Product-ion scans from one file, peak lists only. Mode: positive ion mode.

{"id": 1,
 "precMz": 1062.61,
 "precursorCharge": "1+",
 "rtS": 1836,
 "moz": [710.5186,723.4871,724.5133,725.4771,816.5261,817.5204,818.5026,831.5935,948.6444,949.6277,989.7096,1033.6969,1043.6294,1044.6145],
 "y": [21.9,22.3,52.2,26.3,28.8,100.0,45.6,17.2,35.6,18.8,26.3,16.3,37.3,22.6]}

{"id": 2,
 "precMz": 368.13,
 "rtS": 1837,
 "moz": [180.1700,203.0746,204.1594,205.2169,252.1954,278.2773,305.1331,306.1289,307.0745,308.1562,323.2549,349.2370,350.2745,351.2899],
 "y": [7.8,8.6,5.2,12.1,3.9,6.9,3.2,3.5,15.4,2.7,4.7,33.5,100.0,11.9]}

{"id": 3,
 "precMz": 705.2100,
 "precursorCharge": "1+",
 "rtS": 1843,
 "moz": [362.2440,525.2452,527.3110,543.1009,573.3419,588.3290,589.3120,591.3657,645.2432,660.2694,685.4302,686.3764,687.3395,688.3354],
 "y": [42.5,21.8,58.0,60.1,21.6,27.9,26.1,21.4,22.2,21.7,60.2,73.6,100.0,42.2]}

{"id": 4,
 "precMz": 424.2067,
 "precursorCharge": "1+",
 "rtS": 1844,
 "moz": [232.2086,250.2012,371.2159,389.2684,390.2420,406.2676,407.3695],
 "y": [16.8,65.1,7.2,3.1,4.9,24.0,100.0]}

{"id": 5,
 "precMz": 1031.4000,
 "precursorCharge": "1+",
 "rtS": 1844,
 "moz": [463.2480,594.4281,693.5246,707.4970,786.4423,787.5145,800.5315,917.7439,931.5536,958.6433,970.2639,1002.6262,1012.5277,1013.5179],
 "y": [58.7,34.8,45.0,100.0,98.4,35.4,57.5,46.3,33.9,34.9,46.6,30.8,67.4,43.2]}

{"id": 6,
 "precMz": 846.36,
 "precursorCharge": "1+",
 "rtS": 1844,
 "moz": [698.4672,716.5229,730.4117,731.3940,775.4550,785.3835,801.4132,802.4183,803.3987,809.5516,827.4381,828.4382,829.4900,830.5958],
 "y": [18.8,20.7,28.4,11.3,13.1,12.4,29.6,15.6,16.8,14.5,100.0,59.6,47.2,13.5]}

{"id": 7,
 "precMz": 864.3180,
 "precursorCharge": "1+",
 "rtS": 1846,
 "moz": [359.2712,689.1603,716.5317,734.4003,735.3555,748.3752,749.4591,819.5254,820.3590,833.2277,844.6497,845.4178,846.4023,847.3800],
 "y": [16.1,17.3,18.5,17.5,16.8,17.2,20.9,31.5,22.4,17.7,18.1,100.0,81.7,29.2]}

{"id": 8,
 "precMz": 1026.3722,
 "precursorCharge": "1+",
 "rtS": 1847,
 "moz": [893.4332,894.4056,895.5339,896.5046,897.4596,911.4526,912.3535,981.4200,982.6688,990.4880,1006.5338,1007.4872,1008.4611,1009.6041],
 "y": [19.4,24.8,19.0,21.2,17.4,17.2,28.9,32.1,24.8,16.9,35.1,87.7,100.0,52.1]}

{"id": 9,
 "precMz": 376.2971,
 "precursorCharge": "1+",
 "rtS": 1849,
 "moz": [118.1526,139.9945,147.1667,230.2774,247.2905,258.2122,259.2356,261.2701,315.1268,331.0858,357.2292,358.2019,359.1725,366.6736],
 "y": [77.7,100.0,21.3,15.1,18.2,92.7,34.5,14.5,62.3,28.9,93.2,88.8,35.9,19.8]}

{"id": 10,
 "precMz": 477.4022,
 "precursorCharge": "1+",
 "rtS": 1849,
 "moz": [226.2176,305.2161,316.2610,333.1815,347.2441,348.2919,359.3276,369.2827,387.1248,405.2993,432.2743,458.2777,459.2644,460.3173],
 "y": [8.2,7.3,12.9,8.6,13.9,7.3,6.7,8.3,100.0,16.5,8.5,34.6,56.2,13.2]}

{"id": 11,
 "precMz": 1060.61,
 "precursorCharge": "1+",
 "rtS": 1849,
 "moz": [464.4202,707.5211,708.5394,709.5490,723.4790,743.6366,814.5709,815.4979,816.4307,817.6356,946.5979,947.6396,1041.6874,1042.6580],
 "y": [24.7,42.4,81.6,25.9,38.6,24.5,28.5,89.5,100.0,29.8,46.7,46.9,45.9,48.9]}

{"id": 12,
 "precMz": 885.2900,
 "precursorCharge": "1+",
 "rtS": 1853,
 "moz": [542.4214,543.1735,689.3697,738.2720,755.4114,757.3885,770.4176,771.4359,840.4540,841.3828,865.7445,866.4700,867.4500,868.4896],
 "y": [14.1,100.0,6.7,5.8,8.9,5.9,8.5,6.3,6.1,6.4,14.7,19.1,25.5,21.8]}

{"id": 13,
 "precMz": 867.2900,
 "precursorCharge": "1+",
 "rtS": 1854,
 "moz": [525.1302,543.2582,687.2423,705.2433,736.4703,737.5460,738.5262,807.2034,808.2844,822.4332,823.3601,847.6021,848.4225,849.3746],
 "y": [7.3,11.4,30.2,62.3,6.9,7.4,8.2,100.0,19.9,9.4,9.1,17.4,33.3,37.8]}

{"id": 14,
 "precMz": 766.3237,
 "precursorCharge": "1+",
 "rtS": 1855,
 "moz": [534.4926,535.4556,537.4984,650.2509,651.4733,721.4976,722.4579,734.7124,742.9550,743.7198,747.3622,748.3467,749.3163,756.2972],
 "y": [42.5,24.2,18.4,22.0,25.1,21.6,21.6,20.0,36.6,28.0,100.0,77.4,19.9,53.7]}

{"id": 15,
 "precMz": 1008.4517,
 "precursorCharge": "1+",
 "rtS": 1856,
 "moz": [325.0658,487.0490,665.2339,877.4064,892.5636,893.5719,895.3170,962.5020,963.5194,964.4722,988.5487,989.4854,990.5004,991.4895],
 "y": [64.5,22.4,13.9,38.3,15.6,14.2,22.3,14.6,13.8,18.9,51.2,72.4,100.0,52.5]}

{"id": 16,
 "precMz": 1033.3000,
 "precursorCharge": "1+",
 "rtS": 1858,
 "moz": [527.3069,528.2390,529.3433,690.2621,709.3107,788.5980,801.4379,917.4403,919.5518,933.2092,988.4153,989.3572,1014.4374,1015.5299],
 "y": [100.0,71.4,15.2,7.0,9.3,11.8,6.2,8.2,8.6,7.8,10.7,6.4,28.1,22.6]}

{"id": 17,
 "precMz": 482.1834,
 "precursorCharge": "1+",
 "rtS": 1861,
 "moz": [319.3055,354.3064,366.3389,368.2710,369.2402,421.2874,423.2121,437.1976,438.2572,452.3705,463.3108,464.3145,465.3060,472.8383],
 "y": [41.6,29.0,20.8,32.7,26.1,18.4,21.7,21.1,57.1,17.6,84.0,100.0,53.5,20.9]}

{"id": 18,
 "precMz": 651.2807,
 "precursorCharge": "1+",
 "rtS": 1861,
 "moz": [308.0577,366.8947,504.3385,519.2812,522.2943,534.6322,535.3213,536.3137,537.3392,606.4290,607.3248,632.3608,633.3234,634.3654],
 "y": [14.7,17.4,23.4,18.8,24.2,14.9,14.3,16.8,22.4,15.3,34.3,100.0,96.5,45.2]}

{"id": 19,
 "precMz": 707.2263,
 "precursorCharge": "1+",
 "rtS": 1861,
 "moz": [365.2000,366.1740,367.1931,690.3856,691.3800,692.3769],
 "y": [100.0,94.8,13.0,3.5,3.3,2.1]}

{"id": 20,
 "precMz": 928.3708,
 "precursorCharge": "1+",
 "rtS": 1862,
 "moz": [423.2820,424.3622,585.2065,798.5016,799.5001,814.4888,851.4811,882.4320,883.3992,884.4183,908.4049,909.4625,910.4146,911.4022],
 "y": [15.1,15.4,23.3,14.4,18.6,14.1,12.9,18.8,31.3,27.2,46.4,100.0,82.9,46.0]}

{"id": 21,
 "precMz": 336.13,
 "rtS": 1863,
 "moz": [142.0759,199.2376,204.1809,216.1933,245.1244,261.0765,275.2184,276.1797,289.2202,290.1527,291.2025,317.1347,318.1404,319.1457],
 "y": [8.2,15.8,10.3,9.2,11.0,7.6,26.0,12.8,12.5,7.7,13.2,100.0,53.8,22.9]}

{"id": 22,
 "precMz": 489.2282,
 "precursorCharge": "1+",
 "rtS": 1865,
 "moz": [326.2460,341.1920,357.3779,360.3727,373.1886,375.2885,444.3217,452.3587,453.3153,470.3687,471.3160,472.2493,479.1277,480.0448],
 "y": [25.0,12.7,26.6,16.3,12.6,20.8,13.5,13.8,12.3,100.0,68.4,23.4,21.0,21.9]}

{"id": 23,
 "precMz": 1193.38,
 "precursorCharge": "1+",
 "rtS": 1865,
 "moz": [689.2739,850.2771,867.2756,868.3248,1012.2971,1013.1306,1029.1528,1030.3339,1031.3773,1072.2729,1131.5934,1132.3827,1133.3738,1174.3497],
 "y": [28.6,9.1,7.3,11.3,21.7,7.1,11.1,48.8,13.2,8.9,21.8,100.0,27.5,8.1]}

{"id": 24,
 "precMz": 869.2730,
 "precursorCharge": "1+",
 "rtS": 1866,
 "moz": [527.3483,528.3021,708.3362,723.3565,754.4642,755.4706,756.5154,810.3979,825.4193,826.4156,851.4614,852.5165,853.3738,854.2391],
 "y": [27.0,43.6,16.3,12.7,27.5,20.8,17.8,18.7,12.3,20.3,37.6,100.0,53.2,17.4]}

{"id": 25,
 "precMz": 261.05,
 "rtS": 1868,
 "moz": [129.0892,147.1280,172.1314,189.1507,197.1870,198.1044,214.1500,215.1128,216.2456,224.1531,226.2057,242.2103,243.2169,244.1606],
 "y": [100.0,22.8,6.5,6.4,19.8,4.0,4.3,4.7,3.5,4.8,5.0,70.2,66.9,25.4]}

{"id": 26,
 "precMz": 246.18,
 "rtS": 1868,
 "moz": [72.0795,129.1627,146.1815,147.1946,157.1842,175.2045,189.2359,199.0936,211.2186,227.1094,228.1464,229.1860,230.2897],
 "y": [3.5,20.7,36.7,4.4,3.2,7.3,8.5,9.1,4.0,4.9,18.6,100.0,7.5]}

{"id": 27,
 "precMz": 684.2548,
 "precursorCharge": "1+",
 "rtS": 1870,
 "moz": [343.1792,344.1026,434.0955,514.5485,515.3738,527.3140,563.9467,566.2364,568.2623,569.3438,666.6248,667.4113,668.3982,669.4241],
 "y": [26.0,34.4,56.9,21.8,38.7,27.2,23.6,22.1,22.3,30.2,23.0,100.0,93.1,42.6]}

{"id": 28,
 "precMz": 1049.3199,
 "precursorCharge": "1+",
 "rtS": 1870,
 "moz": [543.1744,544.2236,545.2511,709.5516,711.4371,802.7103,803.5432,804.4750,805.4982,934.5170,976.5673,1030.6307,1031.5950,1032.4803],
 "y": [100.0,82.5,30.8,19.4,22.2,19.4,23.1,52.6,22.6,20.8,20.3,59.0,42.8,18.4]}

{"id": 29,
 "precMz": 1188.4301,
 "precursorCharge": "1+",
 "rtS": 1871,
 "moz": [683.1398,684.2296,851.3799,1059.5234,1089.9589,1098.4611,1127.5686,1141.2487,1143.5139,1145.4464,1169.3705,1170.3000,1171.5490,1172.6031],
 "y": [28.2,20.7,22.9,24.5,23.8,21.2,32.0,35.1,39.2,30.8,62.7,100.0,97.1,31.3]}

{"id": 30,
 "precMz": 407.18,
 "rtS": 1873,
 "moz": [215.2372,232.1888,233.1319,250.1403,287.0642,288.3282,289.3050,347.1763,348.1654,371.2313,372.2369,388.3227,390.2575,391.2215],
 "y": [7.0,9.6,5.7,19.9,3.7,6.1,11.7,5.2,8.1,6.3,21.0,15.0,100.0,3.5]}

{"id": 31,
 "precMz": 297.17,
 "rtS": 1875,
 "moz": [140.0452,207.1652,225.1526,226.0966,237.1770,250.1016,251.2045,252.1910,253.2724,260.2113,261.2395,278.2090,279.2022,280.2313],
 "y": [19.8,14.9,48.9,20.8,56.2,13.9,14.9,100.0,25.4,18.0,11.9,72.2,60.1,27.5]}

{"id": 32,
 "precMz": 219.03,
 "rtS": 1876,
 "moz": [148.1506,171.9602,175.1015,183.2155,184.0587,200.1188,201.1943,203.1583],
 "y": [15.7,2.7,22.0,4.6,2.0,100.0,63.0,2.3]}

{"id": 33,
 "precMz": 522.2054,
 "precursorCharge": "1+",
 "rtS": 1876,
 "moz": [162.1059,163.1042,180.1084,181.0979,345.3307,353.3361,403.2614,434.2544,443.2831,462.9781,505.2999,506.2865,507.2885,515.1262],
 "y": [24.1,10.0,100.0,60.2,9.4,11.9,6.1,11.5,7.7,7.5,17.0,16.2,10.8,9.1]}

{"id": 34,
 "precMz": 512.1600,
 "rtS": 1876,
 "moz": [305.1709,349.2945,365.2220,374.0499,382.2863,383.1993,392.2354,451.5066,452.2832,468.3174,493.3770,494.2250,495.3800,502.6061],
 "y": [33.1,21.7,40.3,23.9,21.3,27.8,100.0,25.4,45.2,22.3,72.3,95.3,33.2,23.5]}

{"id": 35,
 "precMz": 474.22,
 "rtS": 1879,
 "moz": [311.2865,326.2616,327.2866,342.2032,345.2154,353.1369,358.2866,361.3286,413.2876,438.3896,455.3292,456.2635,457.2657,465.1171],
 "y": [20.2,17.8,16.5,14.6,25.3,18.7,18.2,14.8,17.4,18.7,100.0,97.0,37.1,23.0]}

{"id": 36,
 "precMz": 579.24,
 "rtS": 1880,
 "moz": [416.3665,432.3454,447.3130,448.2060,449.3403,463.2499,464.3158,465.3055,534.2786,543.3925,560.2694,561.2795,562.1887,569.1138],
 "y": [14.0,13.6,17.5,22.3,23.0,16.7,13.4,20.0,30.9,13.6,100.0,57.2,45.6,25.6]}

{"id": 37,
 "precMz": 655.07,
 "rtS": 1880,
 "moz": [492.2853,507.4352,523.4529,525.3571,526.3314,527.2350,535.3170,539.3488,540.2131,541.2390,610.3386,636.2751,637.2917,638.1796],
 "y": [13.0,11.6,17.0,17.2,17.3,15.5,11.8,15.1,12.6,20.4,17.0,100.0,55.3,21.6]}

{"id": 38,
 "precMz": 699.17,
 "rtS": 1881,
 "moz": [357.1588,423.0845,429.3084,527.2668,528.2935,529.3317,569.3203,578.3049,579.3015,583.4045,638.2646,680.2778,681.3186,682.4211],
 "y": [18.5,30.0,18.8,100.0,34.6,18.3,21.0,21.0,48.1,21.7,29.8,78.1,83.3,40.1]}

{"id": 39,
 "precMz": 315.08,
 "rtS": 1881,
 "moz": [129.1418,136.0219,140.1389,224.0828,226.1678,243.7573,254.9773,264.2145,268.1883,270.2119,296.1663,297.1658,298.1691,305.3802],
 "y": [7.4,7.1,40.3,6.5,6.8,6.3,8.0,16.0,6.9,14.3,100.0,44.2,40.8,15.2]}

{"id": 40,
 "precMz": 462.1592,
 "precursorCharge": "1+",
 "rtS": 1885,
 "moz": [261.2579,344.3565,345.3799,348.2325,372.2039,396.0819,417.6627,426.3934,443.3065,444.2451,445.1557,446.2654,452.8471,453.9166],
 "y": [3.5,6.1,6.2,4.6,14.7,3.3,4.8,5.3,21.6,28.8,100.0,3.7,6.1,3.4]}

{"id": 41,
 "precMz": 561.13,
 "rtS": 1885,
 "moz": [398.3851,429.2996,440.2307,445.4032,446.2911,447.2542,498.1644,500.3071,501.2255,516.1193,542.2595,543.2833,544.2240,551.1912],
 "y": [19.4,15.5,22.8,20.6,18.2,17.6,30.6,16.1,25.4,20.9,100.0,78.9,35.2,16.1]}

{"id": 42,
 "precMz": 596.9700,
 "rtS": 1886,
 "moz": [425.2959,434.3352,467.2665,468.3445,481.3425,482.2883,483.2591,507.3448,515.2003,552.4003,566.3997,578.2982,579.3212,587.2197],
 "y": [20.6,20.0,25.3,30.1,20.2,19.9,26.1,17.5,33.1,38.8,16.8,100.0,70.3,19.0]}

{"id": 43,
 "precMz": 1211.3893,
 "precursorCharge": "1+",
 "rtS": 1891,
 "moz": [705.4126,706.3250,707.3419,1063.5170,1139.6184,1145.9541,1173.6292,1176.6895,1180.7627,1189.1738,1191.6046,1192.5264,1193.4956,1194.6367],
 "y": [76.4,100.0,23.7,18.1,19.6,24.1,21.1,20.4,25.4,32.6,39.3,86.8,80.0,48.0]}

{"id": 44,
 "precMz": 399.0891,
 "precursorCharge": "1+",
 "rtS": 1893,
 "moz": [251.3066,267.2362,279.3173,286.2190,308.3491,327.3657,336.3054,337.3402,354.2835,362.3358,380.2860,381.3271,382.2060,389.0971],
 "y": [9.5,6.6,9.0,6.9,7.1,7.5,38.5,6.8,10.6,8.7,100.0,32.2,17.7,8.0]}

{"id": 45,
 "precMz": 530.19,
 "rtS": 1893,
 "moz": [347.1615,348.2275,349.1551,365.1884,366.1210,367.1824,368.3021,410.1571,416.3675,469.2211,511.2615,512.2970,513.3254,521.8200],
 "y": [18.4,14.1,42.0,20.5,15.8,54.1,11.9,13.5,13.1,39.5,39.7,100.0,28.1,17.4]}

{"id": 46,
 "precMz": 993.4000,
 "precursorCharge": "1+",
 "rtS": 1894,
 "moz": [650.2301,651.0676,671.1859,831.0165,833.2462,879.4941,948.5060,949.5665,950.5012,973.3571,974.3445,975.3947,976.4237,977.4075],
 "y": [20.2,44.6,37.6,19.6,64.0,24.7,25.6,22.8,23.3,28.5,72.6,100.0,90.1,35.7]}

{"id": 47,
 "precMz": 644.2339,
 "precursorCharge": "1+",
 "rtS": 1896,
 "moz": [496.2913,497.3619,514.3325,515.3108,528.3757,529.3475,530.4491,599.2571,600.1996,613.5200,625.3262,626.3124,627.3265,634.0615],
 "y": [18.6,20.8,18.2,20.9,48.0,25.7,28.7,25.6,21.3,15.7,100.0,77.1,28.8,28.1]}

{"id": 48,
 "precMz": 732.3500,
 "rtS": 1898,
 "moz": [389.3112,390.2964,527.3735,569.1900,611.2573,612.1686,617.3687,670.5156,671.2566,672.1793,688.3613,713.2942,714.3213,715.3857],
 "y": [72.7,29.1,21.9,27.6,21.2,18.7,20.6,18.8,42.3,18.5,22.9,71.4,100.0,66.9]}

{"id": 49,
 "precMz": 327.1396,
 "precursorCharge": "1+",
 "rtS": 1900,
 "moz": [195.0956,197.0050,255.2738,267.1459,280.2286,282.2625,283.2059,284.1238,290.9985,308.3539,309.3423,310.2504,311.2621,319.2618],
 "y": [8.6,10.8,8.2,20.5,8.2,22.4,10.4,10.0,11.1,55.6,38.6,100.0,9.4,13.7]}

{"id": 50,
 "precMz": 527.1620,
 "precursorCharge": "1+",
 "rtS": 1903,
 "moz": [185.1616,203.1353,305.2167,347.1733,348.1841,365.2184,366.2193,407.1817,428.3019,467.2654,468.2807,508.5070,509.2136,510.2162],
 "y": [3.4,2.8,4.0,94.5,8.3,100.0,9.8,3.1,2.9,46.0,7.2,2.5,18.9,3.8]}

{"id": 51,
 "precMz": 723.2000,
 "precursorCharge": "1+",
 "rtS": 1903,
 "moz": [593.3445,595.4299,596.3698,609.2947,610.3636,611.3257,680.3694,681.5023,689.4259,694.2833,706.3140,707.3503,708.3822,715.1648],
 "y": [16.4,17.7,26.6,19.8,15.0,17.8,31.4,19.1,14.6,12.4,89.9,100.0,32.1,15.8]}

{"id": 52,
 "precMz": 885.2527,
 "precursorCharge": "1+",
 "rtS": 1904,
 "moz": [543.3859,544.2467,645.4384,739.4087,757.3323,767.3652,771.3943,842.4940,843.4391,851.1182,867.4241,868.4104,869.4171,870.4280],
 "y": [39.7,43.4,53.0,13.5,17.2,13.6,15.3,24.7,13.5,17.7,50.3,100.0,87.9,42.2]}

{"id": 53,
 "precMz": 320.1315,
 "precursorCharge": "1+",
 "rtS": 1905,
 "moz": [204.1159,205.2072,229.1689,256.2961,259.2360,260.1858,261.1981,273.2487,274.1470,275.1259,283.1366,301.1522,302.1382,303.1971],
 "y": [92.8,7.4,23.8,6.3,9.7,12.5,24.8,6.4,13.9,8.7,8.5,100.0,53.6,34.8]}

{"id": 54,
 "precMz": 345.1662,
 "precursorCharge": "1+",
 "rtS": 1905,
 "moz": [118.0821,175.1972,228.1621,255.1710,264.1583,284.2175,285.2020,300.0974,301.2632,310.2880,326.2489,327.2350,328.2171,336.0355],
 "y": [93.8,35.2,78.4,31.9,73.7,12.9,18.8,15.8,14.4,21.9,61.5,100.0,41.8,29.2]}

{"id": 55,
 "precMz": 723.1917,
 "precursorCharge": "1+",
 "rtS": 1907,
 "moz": [381.1648,575.2946,593.6118,595.6290,607.4968,608.5366,678.3225,680.3517,686.5841,704.3064,705.4252,706.3667,707.3605,713.4810],
 "y": [64.4,24.5,25.3,16.7,34.7,21.5,19.5,18.0,16.0,100.0,51.5,60.1,19.1,16.3]}

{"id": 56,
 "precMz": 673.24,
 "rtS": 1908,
 "moz": [428.1581,509.2952,510.2884,511.2442,526.3036,543.3017,544.3255,557.3552,558.3988,628.3907,654.3394,655.2677,656.3602,662.9480],
 "y": [16.6,27.6,78.2,24.1,22.9,18.6,26.2,24.1,20.2,23.9,100.0,86.8,30.0,16.6]}

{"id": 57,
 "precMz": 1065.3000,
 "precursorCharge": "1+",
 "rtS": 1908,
 "moz": [712.5414,726.4412,727.6658,747.4979,818.4576,819.5157,820.5022,936.5247,950.5106,991.6464,1045.7208,1046.5193,1047.4465,1048.4631],
 "y": [18.2,24.9,20.5,20.5,27.8,57.2,20.2,19.0,31.2,34.4,45.6,95.6,100.0,44.8]}

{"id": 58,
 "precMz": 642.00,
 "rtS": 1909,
 "moz": [510.3544,512.3750,526.3007,527.3278,528.3302,580.2832,581.1467,597.4391,598.3301,606.1061,623.2509,624.3005,625.3282,626.3304],
 "y": [15.0,16.7,22.4,41.7,21.6,14.4,28.1,23.6,22.1,18.3,100.0,96.8,59.0,15.0]}

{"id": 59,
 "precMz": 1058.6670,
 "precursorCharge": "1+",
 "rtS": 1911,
 "moz": [391.4461,463.4051,481.3665,594.4639,707.5236,708.6503,742.5860,814.5795,815.5814,945.6510,946.5934,986.7037,1030.7183,1040.6617],
 "y": [15.4,37.7,9.8,26.0,83.2,16.0,21.9,100.0,24.9,40.1,14.3,19.7,14.1,31.3]}

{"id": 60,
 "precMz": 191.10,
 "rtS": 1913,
 "moz": [112.0590,113.0687,120.1116,123.0587,127.1326,128.1308,130.0920,131.1003,143.0435,145.1518,147.1349,172.1283,174.1798,182.0310],
 "y": [26.0,29.9,7.2,6.6,26.7,10.1,17.1,26.1,8.1,7.8,19.7,100.0,53.7,14.3]}

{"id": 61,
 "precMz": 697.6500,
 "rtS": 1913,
 "moz": [527.1716,528.2158,569.3849,576.1168,577.1672,578.2827,636.3315,637.2056,652.6089,653.5637,678.3164,679.3593,680.3295,681.3352],
 "y": [100.0,29.3,18.8,31.3,33.5,19.9,23.1,23.9,23.7,19.5,54.4,86.7,50.5,20.7]}

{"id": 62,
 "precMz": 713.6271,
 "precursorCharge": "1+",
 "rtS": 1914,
 "moz": [208.1131,527.2167,543.2599,565.1558,566.2585,583.3318,584.3488,592.2783,597.3649,652.0903,668.2854,694.3654,695.3140,696.3598],
 "y": [25.3,83.6,34.9,29.9,17.1,19.6,16.0,44.9,24.7,25.3,25.2,100.0,66.9,35.3]}

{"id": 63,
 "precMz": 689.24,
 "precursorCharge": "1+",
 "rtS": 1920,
 "moz": [347.2061,365.1347,467.2190,509.2634,510.2855,516.6300,517.3540,527.2085,528.2073,569.2222,629.2979,630.2925,671.2854,672.2787],
 "y": [36.9,27.5,7.9,100.0,17.4,6.8,4.5,85.7,16.6,7.8,64.3,15.3,18.6,6.0]}

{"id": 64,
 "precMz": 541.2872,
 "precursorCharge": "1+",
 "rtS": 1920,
 "moz": [347.0952,379.1509,411.2988,412.1925,413.3448,420.1901,425.2834,426.4033,480.1235,496.2049,522.2897,523.2095,524.2478,530.9447],
 "y": [63.8,94.2,31.2,35.0,21.0,41.5,21.8,25.7,22.6,25.1,100.0,71.9,39.0,21.3]}

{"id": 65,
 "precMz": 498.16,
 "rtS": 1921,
 "moz": [317.2255,335.2478,351.2921,368.1971,369.3911,377.1073,382.1733,384.2954,398.2788,437.1304,453.3181,479.2066,480.2285,481.3320],
 "y": [26.8,41.2,49.8,24.5,33.1,53.0,30.0,43.9,30.4,64.7,38.6,100.0,87.5,27.6]}

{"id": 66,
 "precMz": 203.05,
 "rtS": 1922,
 "moz": [81.9325,83.0507,86.0801,112.1484,113.1075,115.0839,142.1445,143.0238,157.1312,158.1088,175.2257,185.1390,186.2169,191.9806],
 "y": [6.0,15.6,10.9,6.8,8.9,4.5,100.0,24.2,11.4,46.3,6.4,36.6,16.5,6.1]}

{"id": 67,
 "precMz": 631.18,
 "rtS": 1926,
 "moz": [468.4832,483.3362,499.3386,501.3109,502.4819,515.4083,540.9338,568.4583,570.2988,586.3066,595.4342,612.2957,613.2909,614.2833],
 "y": [21.7,12.9,17.0,33.5,15.5,15.8,13.3,13.1,19.7,36.1,13.5,84.8,100.0,34.0]}

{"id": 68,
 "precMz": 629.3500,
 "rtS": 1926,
 "moz": [467.2765,500.3581,509.3011,513.2731,514.2794,515.3035,569.3225,584.3145,585.4420,592.3230,593.2968,610.2911,611.3237,612.3559],
 "y": [18.6,21.3,21.3,21.7,18.8,19.1,23.3,16.4,18.9,16.1,24.3,77.7,100.0,66.9]}

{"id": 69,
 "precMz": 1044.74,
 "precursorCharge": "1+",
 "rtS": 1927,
 "moz": [463.3382,594.4777,693.4738,707.4626,708.5015,728.7637,800.5013,801.5090,931.6465,932.6514,972.8053,1016.6123,1026.6298,1027.6161],
 "y": [56.1,25.8,29.4,94.7,29.9,23.6,100.0,56.2,47.5,25.2,31.0,23.6,73.3,40.4]}

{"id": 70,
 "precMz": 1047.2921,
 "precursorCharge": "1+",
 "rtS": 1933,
 "moz": [463.3604,707.5036,708.6032,709.5416,723.3951,800.6819,801.5500,802.5386,803.4684,932.6400,933.6139,1027.6492,1028.5443,1029.6284],
 "y": [40.1,40.0,84.3,41.0,41.6,50.6,100.0,99.2,37.5,59.9,38.9,63.0,80.3,58.5]}

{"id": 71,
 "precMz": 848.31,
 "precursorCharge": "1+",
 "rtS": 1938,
 "moz": [425.3726,505.0812,596.3571,669.2315,677.3242,720.5712,729.0009,734.4933,787.1373,803.7811,817.6989,829.3290,830.4495,831.4377],
 "y": [22.9,32.5,42.3,48.4,35.2,21.9,33.9,46.4,21.9,28.5,21.6,91.1,100.0,95.9]}

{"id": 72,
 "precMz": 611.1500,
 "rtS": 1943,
 "moz": [367.1111,460.2786,480.1643,481.2095,482.2381,483.1713,495.3275,497.3510,566.3715,567.3161,582.3136,592.2637,593.2689,594.2555],
 "y": [37.7,24.4,26.3,24.3,35.7,27.3,24.9,48.4,32.6,48.0,37.3,93.5,85.9,100.0]}

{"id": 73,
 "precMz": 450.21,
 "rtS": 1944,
 "moz": [331.1445,359.9843,378.3615,389.2289,390.2730,405.4785,407.4962,419.2838,420.3338,421.2404,431.2321,432.2375,433.1945,440.8399],
 "y": [33.4,40.2,45.7,47.0,43.1,45.5,28.4,28.8,30.3,32.1,96.6,100.0,72.3,61.1]}

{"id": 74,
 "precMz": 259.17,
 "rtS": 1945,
 "moz": [104.0901,142.1870,169.2021,197.1219,198.1839,214.2072,215.0561,222.1998,223.2529,240.1334,241.1590,242.2239,243.2900,250.0677],
 "y": [15.0,13.3,11.8,13.4,9.8,45.3,14.6,16.8,25.2,43.8,100.0,48.4,19.0,17.3]}

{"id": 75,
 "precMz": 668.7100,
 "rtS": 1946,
 "moz": [527.2681,538.2982,539.2524,552.2711,554.2424,567.3899,609.1766,623.3409,624.2777,632.3242,649.2450,650.3047,651.4073,652.4329],
 "y": [19.2,19.0,27.2,26.9,22.4,17.7,18.7,28.6,22.4,18.5,63.8,100.0,52.8,23.0]}

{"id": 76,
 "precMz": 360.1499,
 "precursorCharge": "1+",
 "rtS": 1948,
 "moz": [129.1397,195.1030,197.2515,228.0897,239.0427,246.1584,298.9859,300.2389,315.3240,323.1485,324.2609,341.2082,342.2436,343.2716],
 "y": [21.4,19.2,17.6,42.7,21.3,28.1,71.0,27.4,16.0,15.9,16.7,99.2,100.0,39.3]}

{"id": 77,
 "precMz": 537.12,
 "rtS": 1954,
 "moz": [194.0950,365.9832,374.1859,407.2349,408.0952,417.2452,447.0795,475.9324,476.9702,492.1903,518.2167,519.2564,520.2915,535.6031],
 "y": [35.1,22.6,25.6,26.7,22.2,55.7,21.2,42.6,52.9,44.2,72.8,100.0,62.1,81.4]}

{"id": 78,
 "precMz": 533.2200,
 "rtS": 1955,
 "moz": [362.3320,403.3421,412.2106,417.2505,443.3489,472.2905,473.4902,488.2140,502.2260,514.2585,515.2828,516.2620,523.2122,524.0853],
 "y": [60.4,17.1,18.5,18.8,13.9,21.6,14.3,19.8,16.4,100.0,67.6,28.9,20.9,22.3]}

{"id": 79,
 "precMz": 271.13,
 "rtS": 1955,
 "moz": [165.1373,182.0698,200.1682,207.2022,210.2424,211.1856,212.2703,225.1062,227.1309,228.2330,252.1402,253.2063,254.1431,262.1373],
 "y": [6.6,100.0,65.9,6.2,6.9,50.1,9.2,13.8,4.9,5.1,14.1,58.4,21.8,3.8]}

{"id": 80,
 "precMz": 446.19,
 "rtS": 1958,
 "moz": [328.2236,329.3135,330.2276,331.2515,355.0683,355.8978,411.2892,412.3947,427.3192,428.4975,429.2774,430.2422],
 "y": [4.9,2.1,15.4,3.5,16.4,3.2,5.1,2.1,2.4,18.9,100.0,26.7]}

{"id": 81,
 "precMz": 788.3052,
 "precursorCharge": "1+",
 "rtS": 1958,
 "moz": [445.1530,557.2864,625.3909,641.3463,659.3811,667.2142,672.3896,673.4675,743.3500,744.4460,769.3662,770.4126,771.3501,778.9929],
 "y": [21.0,13.0,14.2,13.0,25.8,17.9,18.3,14.5,26.3,18.7,100.0,92.0,40.0,13.2]}

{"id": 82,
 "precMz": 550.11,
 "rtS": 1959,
 "moz": [207.1954,208.1778,402.2312,420.1673,421.1928,429.2089,430.1380,434.2792,438.3080,531.2742,532.2798,533.3039,540.1058,540.9973],
 "y": [18.1,36.8,21.1,21.1,21.9,24.9,28.1,20.4,18.8,100.0,96.5,28.3,23.5,28.6]}

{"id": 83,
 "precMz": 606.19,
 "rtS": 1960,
 "moz": [263.1399,282.9881,353.2854,434.2597,435.2744,476.2988,515.1716,523.4843,524.2848,561.2837,562.4222,587.2443,588.3296,589.3036],
 "y": [14.6,26.4,100.0,59.2,88.5,22.1,28.0,16.5,26.7,18.8,14.3,62.7,33.9,23.5]}

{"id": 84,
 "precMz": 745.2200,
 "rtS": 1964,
 "moz": [527.3464,583.2358,597.3324,613.3143,616.3362,629.4475,700.3241,701.1799,708.4008,726.2273,727.3124,728.2229,734.7756,735.6096],
 "y": [33.3,17.0,14.7,13.1,15.1,31.2,35.8,15.8,13.4,100.0,93.5,19.2,13.9,16.9]}

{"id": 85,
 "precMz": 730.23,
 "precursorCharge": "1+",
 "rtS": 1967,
 "moz": [226.0584,387.0594,388.2285,445.1159,527.2972,543.3110,549.1198,569.2778,609.0883,671.2189,686.2700,711.3650,712.2911,713.3392],
 "y": [80.3,64.1,26.8,44.8,79.3,35.1,39.4,55.6,48.9,35.4,27.0,97.0,100.0,75.5]}

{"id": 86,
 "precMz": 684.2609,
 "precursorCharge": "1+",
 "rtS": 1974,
 "moz": [341.1539,467.0107,504.2934,505.2527,527.1901,528.2833,537.2990,568.3105,569.3295,639.0232,665.1749,666.3264,667.3239,674.2317],
 "y": [19.0,24.1,24.4,19.5,53.1,32.5,28.1,28.0,23.1,23.0,78.4,100.0,59.6,19.3]}

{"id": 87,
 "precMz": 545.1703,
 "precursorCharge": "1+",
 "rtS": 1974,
 "moz": [382.2164,383.3184,430.2935,431.2426,447.2367,484.4108,500.3734,501.5321,502.4023,526.2408,527.2851,528.2924,529.3656,543.6339],
 "y": [14.7,21.4,19.0,21.1,14.5,22.4,14.3,16.6,16.4,47.9,61.0,100.0,19.8,18.4]}

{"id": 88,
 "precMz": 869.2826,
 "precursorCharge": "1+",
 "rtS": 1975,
 "moz": [526.2328,527.3193,688.3345,705.3751,706.3522,707.4570,739.4773,808.2579,809.1708,824.4338,849.4135,850.4799,851.3182,852.4598],
 "y": [7.9,100.0,12.5,13.7,24.5,8.4,7.4,44.2,18.9,11.0,8.1,25.0,19.4,13.7]}

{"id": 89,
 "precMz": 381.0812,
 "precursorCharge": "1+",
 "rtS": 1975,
 "moz": [202.1280,203.1611,239.2076,268.3274,339.3258,364.1456,365.1291,366.2743],
 "y": [57.4,100.0,3.1,3.2,2.8,4.7,6.4,21.3]}

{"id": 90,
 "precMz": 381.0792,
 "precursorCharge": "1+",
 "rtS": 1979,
 "moz": [201.1761,202.2358,249.2963,264.1945,293.2097,296.3357,319.3074,321.0071,337.2706,344.3535,362.2313,363.2206,364.2138,370.7086],
 "y": [37.0,100.0,7.8,9.0,11.6,6.9,9.5,7.4,7.5,6.1,30.4,35.0,7.4,6.8]}

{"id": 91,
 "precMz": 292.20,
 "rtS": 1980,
 "moz": [118.0905,174.1635,178.1429,201.1927,222.2322,231.1529,246.1973,247.2561,273.1975,274.1623,275.2056],
 "y": [100.0,11.0,2.8,5.2,2.4,3.9,3.1,3.0,12.8,6.6,21.0]}

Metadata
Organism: Bacillus
Acquired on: LTQ FT
Study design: Bacterial colonies of many Bacillus and Pseudomonas strains were analysed by nanoDESI MS/MS to build a molecular network of their metabolites. The design compares strains across two genera without treatments.
Material: bacterial colony
Method: nanoDESI LTQ FT
Title: MS/MS networking guided analysis of molecule and gene cluster families - Figure 1
Accession: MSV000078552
